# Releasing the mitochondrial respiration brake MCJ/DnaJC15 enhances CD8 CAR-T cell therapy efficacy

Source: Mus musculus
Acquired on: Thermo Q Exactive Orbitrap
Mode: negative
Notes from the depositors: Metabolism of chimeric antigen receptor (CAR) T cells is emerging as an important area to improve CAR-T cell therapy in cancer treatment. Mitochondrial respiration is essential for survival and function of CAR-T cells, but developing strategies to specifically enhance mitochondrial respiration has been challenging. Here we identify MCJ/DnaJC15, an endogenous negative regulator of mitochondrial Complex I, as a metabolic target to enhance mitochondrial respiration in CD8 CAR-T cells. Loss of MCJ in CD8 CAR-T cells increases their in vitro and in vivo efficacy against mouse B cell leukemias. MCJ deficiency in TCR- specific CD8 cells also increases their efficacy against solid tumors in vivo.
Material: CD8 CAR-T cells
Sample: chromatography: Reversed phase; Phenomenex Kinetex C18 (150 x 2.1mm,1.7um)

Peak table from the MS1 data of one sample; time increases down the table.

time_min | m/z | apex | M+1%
1.85 | 423.179 | 8.9e4 | -
1.85 | 141.056 | 8.7e4 | -
1.85 | 141.017 | 6.3e5 | -
1.85 | 271.119 | 5.3e5 | -
1.85 | 149.061 | 5.0e5 | -
1.85 | 359.208 | 3.4e5 | -
1.85 | 287.114 | 3.4e5 | -
1.85 | 443.142 | 2.8e5 | -
1.85 | 301.096 | 2.7e5 | -
1.85 | 275.114 | 2.0e5 | -
1.85 | 179.071 | 1.3e5 | -
1.86 | 259.155 | 6.1e5 | 17
1.86 | 127.001 | 6.0e5 | -
1.86 | 412.966 | 5.8e5 | -
1.86 | 363.166 | 4.7e5 | 15
1.86 | 289.166 | 3.6e5 | -
1.86 | 269.122 | 3.2e5 | -
1.86 | 302.073 | 3.2e5 | -
1.86 | 321.170 | 1.6e5 | -
1.86 | 617.318 | 1.4e5 | -
1.86 | 394.976 | 1.4e5 | -
1.86 | 403.161 | 1.3e5 | -
1.86 | 379.161 | 1.3e5 | -
1.86 | 155.144 | 1.1e5 | -
1.86 | 355.140 | 1.0e5 | -
1.86 | 143.035 | 8.4e4 | -
1.86 | 399.239 | 7.8e4 | -
1.86 | 393.177 | 7.7e4 | -
1.86 | 327.164 | 3.9e5 | -
1.86 | 368.977 | 3.6e5 | -
1.86 | 545.261 | 3.5e5 | -
1.86 | 343.140 | 3.2e5 | -
1.86 | 195.103 | 3.1e5 | -
1.86 | 113.024 | 2.3e5 | -
1.86 | 339.163 | 2.1e5 | -
1.86 | 347.244 | 2.0e5 | -
1.86 | 283.068 | 1.6e5 | -
1.86 | 353.137 | 1.6e5 | -
1.86 | 276.054 | 1.4e5 | -
1.86 | 237.117 | 1.4e5 | -
1.86 | 169.051 | 1.3e5 | -
1.86 | 414.286 | 1.3e5 | -
1.86 | 413.218 | 1.0e5 | -
1.86 | 459.260 | 9.3e4 | -
1.86 | 377.145 | 7.3e4 | -
1.87 | 345.155 | 5.1e5 | 19
1.87 | 221.067 | 4.7e5 | -
1.87 | 300.098 | 3.5e5 | -
1.87 | 223.098 | 2.7e5 | -
1.87 | 301.202 | 2.2e5 | -
1.87 | 587.271 | 1.2e5 | -
1.87 | 415.161 | 1.0e5 | -
1.87 | 121.030 | 5.4e5 | -
1.87 | 341.179 | 3.1e5 | -
1.87 | 389.218 | 2.9e5 | -
1.87 | 371.171 | 2.4e5 | -
1.87 | 449.239 | 2.1e5 | -
1.87 | 377.218 | 1.7e5 | -
1.87 | 245.176 | 1.6e5 | -
1.87 | 489.270 | 1.5e5 | -
1.87 | 465.234 | 1.2e5 | -
1.87 | 233.103 | 1.1e5 | -
1.87 | 219.087 | 1.1e5 | -
1.87 | 391.161 | 1.0e5 | -
1.87 | 321.156 | 5.4e5 | 15
1.87 | 391.197 | 4.4e5 | 24
1.87 | 317.197 | 3.6e5 | -
1.87 | 300.103 | 3.5e5 | -
1.87 | 225.186 | 3.5e5 | -
1.87 | 357.155 | 2.8e5 | -
1.87 | 307.140 | 2.4e5 | -
1.87 | 293.124 | 2.1e5 | -
1.87 | 97.066 | 1.8e5 | -
1.87 | 73.030 | 1.5e5 | -
1.87 | 421.208 | 1.4e5 | -
1.87 | 279.160 | 1.4e5 | -
1.87 | 95.050 | 1.4e5 | -
1.87 | 277.144 | 1.2e5 | -
1.87 | 297.065 | 9.4e4 | -
1.87 | 435.260 | 7.1e4 | -
1.88 | 295.137 | 4.9e5 | -
1.88 | 405.213 | 2.7e5 | -
1.88 | 387.166 | 2.3e5 | -
1.88 | 333.192 | 2.2e5 | -
1.88 | 295.119 | 2.1e5 | -
1.88 | 137.061 | 2.1e5 | -
1.88 | 153.056 | 1.6e5 | -
1.88 | 313.202 | 1.6e5 | -
1.88 | 453.234 | 1.2e5 | -
1.88 | 162.020 | 1.0e5 | -
1.88 | 165.128 | 1.0e5 | -
1.88 | 123.045 | 9.9e4 | -
1.88 | 491.250 | 9.8e4 | -
1.88 | 385.223 | 9.6e4 | -
1.88 | 375.202 | 5.4e5 | 22
1.88 | 283.137 | 4.8e5 | -
1.88 | 363.202 | 4.7e5 | -
1.88 | 255.160 | 3.7e5 | -
1.88 | 135.045 | 3.6e5 | -
1.88 | 161.100 | 3.2e5 | -
1.88 | 473.239 | 2.9e5 | -
1.88 | 407.192 | 2.6e5 | -
1.88 | 267.124 | 2.6e5 | -
1.88 | 401.182 | 2.1e5 | -
1.88 | 615.303 | 2.0e5 | -
1.88 | 329.124 | 1.8e5 | -
1.88 | 395.192 | 1.8e5 | -
1.88 | 673.344 | 1.1e5 | -
1.88 | 160.038 | 8.9e4 | -
1.89 | 113.061 | 5.3e5 | -
1.89 | 538.315 | 3.7e5 | -
1.89 | 313.129 | 3.6e5 | -
1.89 | 612.331 | 3.4e5 | -
1.89 | 379.197 | 3.2e5 | -
1.89 | 453.282 | 3.1e5 | -
1.89 | 299.113 | 2.9e5 | -
1.89 | 303.181 | 2.9e5 | -
1.89 | 315.218 | 2.6e5 | -
1.89 | 419.192 | 2.5e5 | -
1.89 | 349.187 | 2.3e5 | -
1.89 | 552.331 | 2.1e5 | -
1.89 | 626.346 | 2.0e5 | -
1.89 | 145.051 | 1.9e5 | -
1.89 | 528.310 | 1.9e5 | -
1.89 | 151.076 | 1.9e5 | -
1.89 | 365.182 | 1.7e5 | -
1.89 | 309.134 | 1.4e5 | -
1.89 | 601.286 | 1.3e5 | -
1.89 | 357.228 | 1.2e5 | -
1.89 | 351.166 | 1.2e5 | -
1.89 | 315.109 | 1.1e5 | -
1.89 | 491.286 | 1.1e5 | -
1.89 | 768.430 | 9.4e4 | -
1.89 | 503.286 | 9.2e4 | -
1.89 | 603.350 | 4.9e5 | -
1.89 | 559.276 | 3.6e5 | 32
1.89 | 151.040 | 2.7e5 | -
1.89 | 359.066 | 2.0e5 | -
1.89 | 235.098 | 1.6e5 | -
1.89 | 437.239 | 1.4e5 | -
1.89 | 249.113 | 1.3e5 | -
1.89 | 353.179 | 1.3e5 | -
1.89 | 225.062 | 1.2e5 | -
1.89 | 165.092 | 9.0e4 | -
1.90 | 253.108 | 4.2e5 | -
1.90 | 165.041 | 4.1e5 | -
1.90 | 517.267 | 1.7e5 | -
1.90 | 247.155 | 1.1e5 | -
1.90 | 463.255 | 1.0e5 | -
1.90 | 197.118 | 2.7e5 | -
1.90 | 111.045 | 2.4e5 | -
1.90 | 127.076 | 1.2e5 | -
1.90 | 195.066 | 1.2e5 | -
1.90 | 355.195 | 1.1e5 | -
1.91 | 309.153 | 5.6e5 | -
1.91 | 315.145 | 5.6e5 | -
1.91 | 301.129 | 5.2e5 | 24
1.91 | 580.326 | 4.7e5 | -
1.91 | 267.160 | 3.5e5 | -
1.91 | 429.213 | 3.0e5 | -
1.91 | 120.032 | 2.4e5 | -
1.91 | 371.207 | 2.3e5 | -
1.91 | 307.159 | 2.2e5 | -
1.91 | 193.087 | 2.2e5 | -
1.91 | 417.177 | 1.7e5 | -
1.91 | 435.224 | 1.6e5 | -
1.91 | 365.140 | 1.3e5 | -
1.91 | 463.219 | 1.1e5 | -
1.91 | 690.399 | 1.0e5 | -
1.91 | 505.233 | 5.8e5 | -
1.91 | 359.171 | 5.7e5 | -
1.91 | 347.171 | 5.4e5 | 23
1.91 | 333.135 | 3.0e5 | -
1.91 | 167.071 | 2.9e5 | -
1.91 | 135.045 | 2.3e5 | -
1.91 | 373.150 | 2.3e5 | -
1.91 | 650.404 | 2.2e5 | -
1.91 | 66.287 | 2.1e5 | -
1.91 | 752.399 | 1.9e5 | -
1.91 | 710.424 | 1.8e5 | -
1.91 | 650.332 | 1.5e5 | -
1.91 | 421.244 | 1.3e5 | -
1.91 | 325.129 | 1.3e5 | -
1.91 | 804.431 | 1.2e5 | -
1.91 | 537.238 | 1.1e5 | -
1.91 | 87.045 | 1.1e5 | -
1.91 | 364.206 | 1.1e5 | -
1.91 | 620.393 | 1.1e5 | -
1.91 | 239.060 | 9.6e4 | -
1.92 | 237.098 | 6.1e5 | -
1.92 | 266.148 | 4.5e5 | -
1.92 | 361.187 | 3.7e5 | -
1.92 | 283.119 | 3.3e5 | -
1.92 | 285.207 | 3.2e5 | -
1.92 | 798.441 | 3.0e5 | -
1.92 | 311.150 | 3.0e5 | -
1.92 | 728.398 | 2.8e5 | -
1.92 | 369.240 | 2.7e5 | -
1.92 | 433.244 | 2.3e5 | -
1.92 | 321.174 | 2.2e5 | -
1.92 | 445.245 | 2.1e5 | -
1.92 | 375.239 | 1.9e5 | -
1.92 | 649.330 | 1.8e5 | -
1.92 | 139.040 | 1.7e5 | -
1.92 | 748.404 | 1.5e5 | -
1.92 | 141.092 | 1.5e5 | -
1.92 | 531.282 | 1.4e5 | -
1.92 | 361.223 | 1.3e5 | -
1.92 | 321.192 | 1.3e5 | -
1.92 | 714.383 | 1.3e5 | -
1.92 | 339.145 | 1.3e5 | -
1.92 | 573.292 | 4.3e5 | -
1.92 | 373.187 | 3.9e5 | -
1.92 | 291.145 | 3.0e5 | -
1.92 | 345.192 | 2.4e5 | -
1.92 | 345.228 | 2.1e5 | -
1.92 | 764.399 | 1.3e5 | -
1.92 | 403.234 | 2.7e5 | -
1.92 | 489.234 | 1.0e5 | -
1.92 | 385.150 | 1.0e5 | -
1.93 | 163.076 | 2.7e5 | -
1.93 | 429.249 | 1.8e5 | -
1.93 | 208.106 | 1.8e5 | -
1.93 | 477.234 | 1.6e5 | -
1.93 | 670.357 | 1.4e5 | -
1.93 | 147.959 | 1.3e5 | -
1.93 | 799.445 | 1.2e5 | -
1.93 | 239.067 | 5.7e5 | -
1.93 | 314.168 | 2.3e5 | -
1.93 | 85.029 | 2.1e5 | -
1.93 | 754.414 | 2.0e5 | -
1.93 | 784.424 | 1.9e5 | -
1.93 | 729.403 | 1.6e5 | -
1.93 | 405.177 | 1.6e5 | -
1.93 | 654.327 | 1.2e5 | -
1.93 | 79.957 | 1.1e5 | -
1.94 | 261.113 | 1.6e5 | -
1.94 | 697.377 | 1.5e5 | -
1.94 | 183.012 | 1.5e5 | -
1.94 | 323.169 | 4.2e5 | -
1.94 | 222.121 | 4.2e5 | -
1.94 | 327.145 | 4.1e5 | -
1.94 | 339.181 | 3.5e5 | -
1.94 | 223.118 | 2.9e5 | -
1.94 | 614.346 | 2.5e5 | -
1.94 | 742.414 | 1.8e5 | -
1.94 | 144.045 | 1.8e5 | -
1.94 | 355.213 | 1.4e5 | -
1.94 | 545.297 | 1.4e5 | -
1.94 | 277.108 | 1.4e5 | -
1.94 | 306.201 | 1.2e5 | -
1.94 | 475.219 | 1.1e5 | -
1.95 | 713.408 | 3.7e5 | -
1.95 | 211.134 | 3.3e5 | -
1.95 | 524.279 | 2.6e5 | -
1.95 | 349.150 | 2.1e5 | -
1.95 | 399.202 | 1.6e5 | -
1.95 | 609.361 | 1.5e5 | -
1.95 | 347.208 | 1.5e5 | -
1.95 | 632.319 | 1.4e5 | -
1.95 | 295.086 | 1.4e5 | -
1.95 | 282.207 | 1.3e5 | -
1.95 | 461.751 | 1.3e5 | -
1.95 | 646.334 | 1.2e5 | -
1.95 | 205.087 | 1.2e5 | -
1.95 | 155.108 | 1.1e5 | -
1.95 | 413.182 | 1.0e5 | -
1.95 | 251.202 | 3.6e5 | -
1.95 | 139.076 | 2.4e5 | -
1.95 | 792.430 | 2.3e5 | -
1.95 | 924.509 | 2.2e5 | -
1.95 | 684.352 | 1.5e5 | -
1.95 | 245.118 | 1.1e5 | -
1.96 | 363.181 | 3.6e5 | -
1.96 | 341.179 | 1.8e5 | -
1.96 | 580.289 | 1.6e5 | -
1.96 | 962.524 | 1.6e5 | -
1.96 | 629.318 | 1.6e5 | -
1.96 | 306.219 | 1.4e5 | -
1.96 | 235.134 | 1.0e5 | -
1.96 | 249.113 | 5.4e5 | -
1.96 | 208.109 | 2.3e5 | -
1.96 | 454.317 | 1.8e5 | -
1.96 | 778.414 | 1.3e5 | -
1.96 | 177.056 | 1.3e5 | -
1.96 | 385.187 | 2.4e5 | -
1.96 | 337.184 | 2.2e5 | -
1.96 | 440.302 | 1.7e5 | -
1.96 | 768.430 | 1.4e5 | -
1.96 | 391.234 | 1.2e5 | -
1.97 | 724.404 | 5.4e5 | -
1.97 | 441.253 | 4.5e5 | -
1.97 | 323.190 | 4.5e5 | -
1.97 | 643.333 | 4.1e5 | -
1.97 | 283.155 | 3.9e5 | -
1.97 | 634.373 | 3.9e5 | 28
1.97 | 168.030 | 3.6e5 | -
1.97 | 279.124 | 2.8e5 | -
1.97 | 766.415 | 2.7e5 | -
1.97 | 295.175 | 2.7e5 | -
1.97 | 209.155 | 2.5e5 | -
1.97 | 417.249 | 2.3e5 | -
1.97 | 812.456 | 2.3e5 | -
1.97 | 526.315 | 2.2e5 | -
1.97 | 366.222 | 2.2e5 | -
1.97 | 459.224 | 2.1e5 | -
1.97 | 433.208 | 2.1e5 | -
1.97 | 355.176 | 1.8e5 | -
1.97 | 606.305 | 1.6e5 | -
1.97 | 437.287 | 5.3e5 | -
1.97 | 684.373 | 5.2e5 | 37
1.97 | 696.373 | 3.8e5 | -
1.97 | 401.218 | 3.1e5 | -
1.97 | 485.279 | 2.8e5 | -
1.97 | 145.051 | 2.8e5 | -
1.97 | 580.352 | 2.0e5 | -
1.97 | 269.212 | 1.8e5 | -
1.97 | 686.389 | 1.7e5 | -
1.97 | 804.431 | 1.3e5 | -
1.97 | 770.409 | 1.3e5 | -
1.97 | 628.346 | 1.2e5 | -
1.97 | 963.528 | 1.2e5 | -
1.97 | 73.029 | 1.1e5 | -
1.98 | 329.197 | 5.6e5 | -
1.98 | 329.233 | 5.5e5 | 28
1.98 | 608.357 | 4.6e5 | -
1.98 | 750.420 | 4.4e5 | -
1.98 | 722.389 | 3.1e5 | -
1.98 | 606.341 | 1.9e5 | -
1.98 | 737.408 | 1.7e5 | -
1.98 | 504.310 | 1.3e5 | -
1.98 | 672.389 | 1.1e5 | -
1.98 | 223.134 | 5.5e5 | -
1.98 | 947.533 | 2.6e5 | -
1.98 | 415.197 | 2.5e5 | -
1.98 | 920.514 | 1.7e5 | -
1.98 | 459.260 | 1.6e5 | -
1.98 | 594.305 | 1.5e5 | -
1.98 | 650.331 | 1.4e5 | -
1.98 | 167.144 | 1.3e5 | -
1.98 | 165.092 | 1.3e5 | -
1.99 | 129.092 | 5.3e5 | -
1.99 | 299.186 | 5.2e5 | -
1.99 | 217.108 | 2.7e5 | -
1.99 | 231.124 | 2.6e5 | -
1.99 | 411.242 | 2.0e5 | -
1.99 | 862.509 | 1.5e5 | -
1.99 | 271.192 | 4.7e5 | -
1.99 | 736.404 | 3.7e5 | -
1.99 | 373.223 | 2.1e5 | -
1.99 | 529.304 | 1.8e5 | -
1.99 | 751.424 | 1.5e5 | -
1.99 | 612.315 | 1.5e5 | -
1.99 | 750.383 | 1.4e5 | -
1.99 | 776.399 | 1.3e5 | -
1.99 | 430.182 | 1.2e5 | -
2.00 | 806.446 | 2.6e5 | -
2.00 | 310.174 | 2.3e5 | -
2.00 | 640.347 | 1.9e5 | -
2.00 | 727.424 | 1.7e5 | -
2.00 | 734.388 | 1.7e5 | -
2.00 | 733.376 | 1.5e5 | -
2.00 | 740.399 | 1.4e5 | -
2.00 | 357.228 | 1.2e5 | -
2.00 | 796.425 | 1.2e5 | -
2.00 | 654.326 | 1.1e5 | -
2.00 | 165.056 | 4.2e5 | -
2.00 | 666.363 | 2.2e5 | -
2.00 | 748.404 | 2.1e5 | -
2.00 | 725.408 | 1.9e5 | -
2.00 | 810.441 | 1.7e5 | -
2.00 | 898.508 | 1.6e5 | -
2.01 | 214.153 | 6.1e5 | -
2.01 | 269.070 | 3.3e5 | -
2.01 | 652.347 | 2.1e5 | -
2.01 | 251.060 | 5.7e5 | -
2.01 | 125.024 | 3.2e5 | -
2.01 | 353.215 | 3.1e5 | -
2.01 | 471.260 | 1.8e5 | -
2.01 | 338.209 | 1.7e5 | -
2.01 | 629.366 | 1.6e5 | -
2.01 | 778.415 | 1.4e5 | -
2.01 | 382.235 | 1.4e5 | -
2.01 | 738.420 | 3.0e5 | -
2.01 | 461.239 | 2.3e5 | -
2.01 | 718.358 | 2.2e5 | -
2.01 | 683.341 | 1.9e5 | -
2.01 | 690.399 | 1.9e5 | -
2.01 | 638.331 | 1.7e5 | -
2.01 | 736.368 | 1.7e5 | -
2.01 | 413.218 | 1.5e5 | -
2.01 | 309.280 | 1.4e5 | -
2.02 | 937.549 | 5.8e5 | -
2.02 | 425.258 | 4.1e5 | -
2.02 | 473.283 | 4.0e5 | 30
2.02 | 287.186 | 4.0e5 | -
2.02 | 676.347 | 3.8e5 | -
2.02 | 678.363 | 3.7e5 | 39
2.02 | 648.352 | 3.5e5 | -
2.02 | 658.352 | 3.1e5 | -
